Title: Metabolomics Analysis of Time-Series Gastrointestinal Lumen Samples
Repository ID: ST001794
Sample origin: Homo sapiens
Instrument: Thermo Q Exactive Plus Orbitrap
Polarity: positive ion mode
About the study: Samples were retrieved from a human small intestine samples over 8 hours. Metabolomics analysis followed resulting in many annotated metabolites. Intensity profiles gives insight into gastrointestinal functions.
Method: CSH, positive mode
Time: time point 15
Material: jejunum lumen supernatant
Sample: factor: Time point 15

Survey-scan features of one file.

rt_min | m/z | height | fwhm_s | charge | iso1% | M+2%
0.05 | 125.9867 | 2.3e5 | 13 | - | - | -
0.06 | 135.1021 | 5.5e5 | 5 | - | - | -
0.07 | 214.9574 | 1.2e5 | 9 | - | - | -
0.09 | 214.0310 | 4.4e5 | 7 | - | - | -
0.13 | 214.1450 | 3.2e5 | 6 | - | - | -
0.19 | 214.1450 | 3.5e5 | 2 | - | - | -
0.22 | 214.1487 | 4.5e5 | 5 | - | - | -
0.26 | 125.9867 | 2.6e5 | 6 | - | - | -
0.27 | 198.1784 | 1.9e5 | 4 | - | - | -
0.27 | 124.0874 | 1.2e5 | 23 | - | - | -
0.29 | 135.1021 | 5.3e5 | 8 | - | - | -
0.31 | 214.1453 | 4.3e5 | 4 | - | - | -
0.35 | 125.9868 | 2.1e5 | 3 | - | - | -
0.38 | 236.1686 | 3.3e5 | 3 | - | - | -
0.38 | 461.0146 | 2.0e5 | 2 | - | - | -
0.38 | 370.1516 | 7.0e5 | 1 | - | - | -
0.38 | 232.0284 | 6.6e5 | 2 | - | - | -
0.38 | 365.1069 | 5.3e5 | 1 | - | - | -
0.38 | 294.1561 | 5.2e5 | 2 | - | - | -
0.38 | 434.0770 | 4.6e5 | 2 | - | - | -
0.38 | 137.0464 | 3.5e5 | 1 | - | - | -
0.38 | 224.1140 | 3.2e5 | 1 | - | - | -
0.38 | 522.2043 | 2.0e5 | 2 | - | - | -
0.38 | 274.1088 | 1.9e5 | 1 | - | - | -
0.38 | 276.1454 | 1.9e5 | 6 | - | - | -
0.38 | 271.1299 | 1.8e5 | 2 | - | - | -
0.38 | 369.1193 | 1.6e5 | 3 | - | - | -
0.38 | 355.1041 | 1.5e5 | 2 | - | - | -
0.38 | 152.0574 | 1.5e5 | 2 | - | - | -
0.38 | 289.1408 | 1.5e5 | 1 | - | - | -
0.38 | 342.1417 | 1.4e5 | 2 | - | - | -
0.38 | 257.1143 | 1.4e5 | 2 | - | - | -
0.38 | 343.3334 | 1.4e5 | 2 | - | - | -
0.38 | 328.1404 | 1.2e5 | 6 | - | - | -
0.39 | 464.2851 | 5.9e5 | 2 | 1 | 28 | -
0.39 | 132.0773 | 5.2e5 | 2 | - | - | -
0.39 | 517.3329 | 4.5e5 | 2 | 1 | 30 | -
0.39 | 347.0964 | 4.1e5 | 2 | - | - | -
0.39 | 352.1625 | 3.7e5 | 2 | - | - | -
0.39 | 392.1334 | 3.6e5 | 2 | - | - | -
0.39 | 289.1772 | 2.8e5 | 2 | - | - | -
0.39 | 482.2961 | 2.7e5 | 2 | - | - | -
0.39 | 271.1665 | 2.5e5 | 3 | - | - | -
0.39 | 354.1020 | 2.4e5 | 2 | - | - | -
0.39 | 528.3011 | 2.4e5 | 2 | - | - | -
0.39 | 177.0553 | 2.4e5 | 2 | - | - | -
0.39 | 293.0578 | 2.1e5 | 3 | - | - | -
0.39 | 317.0857 | 1.9e5 | 2 | - | - | -
0.39 | 230.1037 | 1.9e5 | 3 | - | - | -
0.39 | 436.3440 | 1.8e5 | 3 | - | - | -
0.39 | 296.2598 | 1.6e5 | 4 | - | - | -
0.39 | 500.3064 | 1.5e5 | 2 | - | - | -
0.39 | 490.1730 | 1.2e5 | 2 | - | - | -
0.39 | 147.0447 | 1.2e5 | 3 | - | - | -
0.40 | 297.1546 | 6.6e5 | 1 | - | - | -
0.40 | 413.2027 | 5.8e5 | 2 | - | - | -
0.40 | 468.2512 | 4.7e5 | 2 | - | - | -
0.40 | 306.1560 | 1.9e5 | 3 | - | - | -
0.40 | 296.1709 | 1.9e5 | 3 | - | - | -
0.40 | 320.1719 | 1.9e5 | 3 | - | - | -
0.40 | 434.1447 | 1.4e5 | 2 | - | - | -
0.41 | 293.1617 | 6.5e5 | 2 | - | - | -
0.41 | 241.2045 | 4.0e5 | 2 | - | - | -
0.41 | 187.1085 | 3.6e5 | 2 | - | - | -
0.41 | 155.0546 | 3.2e5 | 2 | - | - | -
0.41 | 189.0742 | 2.8e5 | 2 | - | - | -
0.41 | 252.0856 | 2.6e5 | 2 | - | - | -
0.41 | 454.2356 | 2.4e5 | 5 | - | - | -
0.41 | 275.1115 | 2.3e5 | 2 | - | - | -
0.41 | 203.0535 | 1.9e5 | 3 | - | - | -
0.41 | 243.1349 | 1.8e5 | 2 | - | - | -
0.41 | 279.1444 | 1.6e5 | 2 | - | - | -
0.41 | 462.2138 | 1.5e5 | 3 | - | - | -
0.41 | 231.0854 | 1.3e5 | 3 | - | - | -
0.41 | 229.1190 | 1.3e5 | 2 | - | - | -
0.41 | 229.1557 | 8.0e5 | 2 | - | - | -
0.41 | 261.1321 | 7.7e5 | 2 | - | - | -
0.41 | 196.0980 | 7.3e5 | 2 | - | - | -
0.41 | 266.1400 | 6.4e5 | 2 | - | - | -
0.41 | 182.0821 | 6.3e5 | 2 | - | - | -
0.41 | 160.1339 | 6.1e5 | 3 | - | - | -
0.41 | 430.9156 | 5.5e5 | 1 | - | - | -
0.41 | 305.1621 | 5.4e5 | 2 | - | - | -
0.41 | 362.9278 | 5.0e5 | 1 | - | - | -
0.41 | 146.1182 | 4.9e5 | 2 | - | - | -
0.41 | 216.1027 | 4.6e5 | 2 | - | - | -
0.41 | 166.0731 | 4.3e5 | 4 | - | - | -
0.41 | 269.1146 | 4.1e5 | 5 | - | - | -
0.41 | 280.1555 | 4.0e5 | 2 | - | - | -
0.41 | 234.1358 | 4.0e5 | 2 | - | - | -
0.41 | 134.1181 | 3.8e5 | 2 | - | - | -
0.41 | 258.1134 | 3.5e5 | 4 | - | - | -
0.41 | 208.0977 | 3.3e5 | 5 | - | - | -
0.41 | 566.8913 | 3.2e5 | 1 | - | - | -
0.41 | 218.1524 | 3.1e5 | 3 | - | - | -
0.41 | 202.1812 | 3.1e5 | 1 | - | - | -
0.41 | 157.0842 | 3.1e5 | 3 | - | - | -
0.41 | 140.0687 | 3.0e5 | 2 | - | - | -
0.41 | 300.2031 | 2.8e5 | 5 | - | - | -
0.41 | 168.1028 | 2.6e5 | 2 | - | - | -
0.41 | 222.1136 | 2.5e5 | 4 | - | - | -
0.41 | 245.1011 | 2.5e5 | 2 | - | - | -
0.41 | 153.0665 | 2.5e5 | 3 | - | - | -
0.41 | 192.1237 | 2.5e5 | 3 | - | - | -
0.41 | 199.1085 | 2.4e5 | 2 | - | - | -
0.41 | 144.1025 | 2.4e5 | 5 | - | - | -
0.41 | 288.2183 | 2.2e5 | 3 | - | - | -
0.41 | 344.2295 | 2.2e5 | 4 | - | - | -
0.41 | 218.0818 | 2.1e5 | 3 | - | - | -
0.41 | 213.1248 | 2.0e5 | 2 | - | - | -
0.41 | 218.1184 | 1.9e5 | 2 | - | - | -
0.41 | 204.1240 | 1.9e5 | 2 | - | - | -
0.41 | 246.1137 | 1.8e5 | 4 | - | - | -
0.41 | 475.3274 | 1.8e5 | 3 | - | - | -
0.41 | 264.1463 | 1.8e5 | 2 | - | - | -
0.41 | 226.1085 | 1.8e5 | 3 | - | - | -
0.41 | 238.1083 | 1.8e5 | 2 | - | - | -
0.41 | 255.1139 | 1.7e5 | 2 | - | - | -
0.41 | 150.1132 | 1.7e5 | 2 | - | - | -
0.41 | 302.1408 | 1.6e5 | 7 | - | - | -
0.41 | 314.1401 | 1.4e5 | 4 | - | - | -
0.41 | 248.1291 | 1.4e5 | 2 | - | - | -
0.41 | 224.0928 | 1.4e5 | 3 | - | - | -
0.41 | 260.1294 | 1.3e5 | 3 | - | - | -
0.41 | 256.1186 | 1.3e5 | 3 | - | - | -
0.41 | 262.1449 | 1.3e5 | 3 | - | - | -
0.41 | 264.1241 | 1.3e5 | 4 | - | - | -
0.41 | 206.0819 | 1.2e5 | 2 | - | - | -
0.41 | 242.1033 | 1.2e5 | 3 | - | - | -
0.41 | 225.1239 | 1.2e5 | 4 | - | - | -
0.41 | 183.1135 | 1.2e5 | 2 | - | - | -
0.42 | 140.0713 | 6.6e5 | 2 | - | - | -
0.42 | 212.1503 | 5.9e5 | 4 | - | - | -
0.42 | 196.1560 | 5.8e5 | 4 | - | - | -
0.42 | 244.0980 | 5.3e5 | 4 | - | - | -
0.42 | 261.1128 | 5.3e5 | 2 | - | - | -
0.42 | 189.0531 | 5.2e5 | 2 | - | - | -
0.42 | 262.2025 | 5.0e5 | 3 | - | - | -
0.42 | 240.1815 | 4.9e5 | 4 | - | - | -
0.42 | 256.1765 | 4.9e5 | 4 | - | - | -
0.42 | 152.0227 | 4.6e5 | 2 | - | - | -
0.42 | 185.1293 | 4.2e5 | 4 | - | - | -
0.42 | 190.1447 | 4.2e5 | 4 | - | - | -
0.42 | 174.0920 | 4.0e5 | 3 | - | - | -
0.42 | 122.0969 | 3.9e5 | 4 | - | - | -
0.42 | 307.0706 | 3.8e5 | 2 | - | - | -
0.42 | 188.0714 | 3.8e5 | 5 | - | - | -
0.42 | 174.1497 | 3.7e5 | 3 | - | - | -
0.42 | 154.0870 | 3.6e5 | 2 | - | - | -
0.42 | 138.0920 | 3.1e5 | 4 | - | - | -
0.42 | 158.1546 | 3.0e5 | 2 | - | - | -
0.42 | 205.0982 | 3.0e5 | 4 | - | - | -
0.42 | 139.0508 | 2.9e5 | 2 | - | - | -
0.42 | 178.1234 | 2.9e5 | 5 | - | - | -
0.42 | 121.0402 | 2.8e5 | 2 | - | - | -
0.42 | 150.0920 | 2.8e5 | 3 | - | - | -
0.42 | 164.1078 | 2.5e5 | 3 | - | - | -
0.42 | 146.1545 | 2.3e5 | 3 | - | - | -
0.42 | 208.1554 | 2.3e5 | 2 | - | - | -
0.42 | 133.0865 | 2.0e5 | 3 | - | - | -
0.42 | 208.1337 | 1.9e5 | 4 | - | - | -
0.42 | 190.0869 | 1.9e5 | 3 | - | - | -
0.42 | 209.1295 | 1.8e5 | 3 | - | - | -
0.42 | 123.0558 | 1.8e5 | 3 | - | - | -
0.42 | 120.0813 | 1.7e5 | 4 | - | - | -
0.42 | 283.1764 | 1.6e5 | 4 | - | - | -
0.42 | 290.1402 | 1.2e5 | 4 | - | - | -
0.43 | 188.1078 | 2.1e5 | 3 | - | - | -
0.43 | 196.1207 | 1.2e5 | 21 | - | - | -
0.44 | 200.0746 | 5.3e5 | 3 | - | - | -
0.44 | 249.1587 | 3.1e5 | 3 | - | - | -
0.44 | 225.1108 | 3.1e5 | 3 | - | - | -
0.44 | 214.0715 | 1.9e5 | 6 | - | - | -
0.45 | 214.1019 | 7.4e5 | 20 | - | - | -
0.45 | 181.0728 | 6.7e5 | 4 | - | - | -
0.45 | 215.1261 | 5.4e5 | 2 | - | - | -
0.45 | 496.3116 | 4.0e5 | 2 | 1 | 30 | -
0.45 | 283.1530 | 3.8e5 | 2 | - | - | -
0.45 | 560.2657 | 3.5e5 | 3 | - | - | -
0.45 | 224.1271 | 2.7e5 | 2 | - | - | -
0.45 | 301.1640 | 2.7e5 | 2 | - | - | -
0.45 | 184.1340 | 2.7e5 | 4 | - | - | -
0.45 | 492.2818 | 2.6e5 | 2 | - | - | -
0.45 | 232.0977 | 2.1e5 | 4 | - | - | -
0.45 | 475.2937 | 1.9e5 | 2 | - | - | -
0.45 | 329.1595 | 1.8e5 | 2 | - | - | -
0.45 | 267.1219 | 1.7e5 | 3 | - | - | -
0.45 | 559.3264 | 1.7e5 | 4 | - | - | -
0.45 | 583.3834 | 1.6e5 | 3 | - | - | -
0.45 | 591.3171 | 1.6e5 | 2 | - | - | -
0.45 | 283.1168 | 1.5e5 | 2 | - | - | -
0.45 | 226.1432 | 1.5e5 | 2 | - | - | -
0.45 | 295.1167 | 1.5e5 | 2 | - | - | -
0.45 | 156.1026 | 1.5e5 | 2 | - | - | -
0.45 | 301.1197 | 1.5e5 | 6 | - | - | -
0.45 | 746.3985 | 1.5e5 | 2 | - | - | -
0.45 | 299.1485 | 1.5e5 | 3 | - | - | -
0.45 | 133.3294 | 1.4e5 | 2 | - | - | -
0.45 | 341.1592 | 1.4e5 | 2 | - | - | -
0.45 | 567.3886 | 1.3e5 | 2 | - | - | -
